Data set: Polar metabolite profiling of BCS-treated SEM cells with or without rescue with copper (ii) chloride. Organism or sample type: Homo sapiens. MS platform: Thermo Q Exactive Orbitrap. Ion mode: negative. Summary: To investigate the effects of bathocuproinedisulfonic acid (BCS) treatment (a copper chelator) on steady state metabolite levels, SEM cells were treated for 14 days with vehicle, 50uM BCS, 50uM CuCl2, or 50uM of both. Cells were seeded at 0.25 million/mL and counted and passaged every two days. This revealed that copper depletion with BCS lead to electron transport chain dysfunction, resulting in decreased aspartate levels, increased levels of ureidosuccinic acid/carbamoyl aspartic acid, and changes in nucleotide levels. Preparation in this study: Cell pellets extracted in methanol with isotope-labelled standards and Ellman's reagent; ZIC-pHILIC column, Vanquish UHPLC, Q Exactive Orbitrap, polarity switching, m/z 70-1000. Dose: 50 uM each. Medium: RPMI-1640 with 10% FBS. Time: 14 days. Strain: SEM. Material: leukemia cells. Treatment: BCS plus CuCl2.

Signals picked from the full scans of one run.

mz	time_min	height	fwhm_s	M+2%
394.763	4.30	4.5e6	8	-
87.996	4.30	3.7e6	10	-
206.990	4.30	3.0e6	29	-
184.023	4.30	2.8e6	7	-
154.985	4.32	9.0e6	36	-
188.984	4.32	2.9e6	19	-
229.959	4.35	1.2e7	123	-
155.976	4.35	3.2e6	66	-
395.181	4.36	4.5e6	8	-
153.989	4.37	3.2e6	17	-
154.985	4.39	1.0e7	57	-
260.969	4.39	3.5e6	12	-
257.863	4.41	2.9e6	9	-
153.992	4.42	1.1e7	29	-
82.996	4.42	3.4e6	52	-
110.991	4.44	7.1e7	15	-
140.982	4.47	2.1e7	6	-
107.991	4.47	9.4e6	122	-
87.997	4.47	5.5e6	15	-
234.969	4.47	4.3e6	6	-
795.940	4.47	3.0e6	20	-
394.742	4.49	3.8e6	9	-
123.994	4.49	5.3e6	106	-
188.984	4.49	2.6e6	13	-
199.991	4.49	2.4e6	6	-
88.107	4.52	2.5e6	12	-
122.991	4.54	5.8e7	15	-
177.979	4.54	5.3e6	47	-
202.987	4.54	2.9e6	38	-
138.992	4.56	3.5e6	31	-
168.984	4.59	1.6e7	124	-
258.092	4.59	1.1e7	9	-
257.869	4.59	9.7e6	12	-
232.986	4.59	3.6e6	22	-
394.955	4.64	3.5e7	10	-
156.959	4.64	2.8e6	6	-
352.981	4.64	2.8e6	13	-
243.985	4.64	2.8e6	9	-
171.996	4.64	2.7e6	15	-
173.007	4.64	2.5e6	20	-
